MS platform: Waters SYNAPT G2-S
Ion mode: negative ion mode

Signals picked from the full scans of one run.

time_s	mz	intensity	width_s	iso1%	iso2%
758	220.955	2.5e2	22	-	-
760	312.174	3.1e2	8	-	-
760	351.021	2.9e2	6	-	-
761	439.253	1.1e3	5	-	-
761	440.255	5.4e2	3	-	-
761	283.265	3.4e2	6	-	-
761	333.135	2.9e2	11	-	-
764	438.980	4.4e2	14	-	-
764	353.165	2.7e2	47	-	-
764	214.479	2.6e2	10	-	-
765	257.048	3.1e2	11	-	-
765	452.930	3.0e2	7	-	-
765	232.976	2.7e2	36	-	-
766	681.532	4.4e2	11	-	-
766	321.209	4.0e2	5	-	-
769	228.010	3.5e2	23	-	-
769	409.263	3.5e2	15	-	-
769	213.015	2.9e2	32	-	-
769	207.488	2.7e2	13	-	-
770	218.986	3.2e2	23	-	-
770	416.884	2.9e2	13	-	-
772	268.038	4.2e2	36	-	-
774	175.005	4.8e2	10	-	-
774	214.971	2.8e2	7	-	-
774	221.974	2.7e2	8	-	-
776	367.159	3.9e2	26	-	-
777	369.172	3.8e2	15	-	-
777	342.145	2.9e2	28	-	-
778	481.427	5.2e2	9	-	-
778	128.928	3.4e2	35	-	-
778	495.317	2.7e2	7	-	-
779	439.381	6.4e2	8	-	-
780	357.163	2.7e2	18	-	-
781	454.946	2.7e2	6	-	-
781	531.065	2.7e2	20	-	-
782	244.977	3.1e2	74	-	-
783	491.360	3.8e2	23	-	-
783	299.095	3.7e2	19	-	-
783	339.128	2.9e2	18	-	-
784	244.975	3.5e2	20	-	-
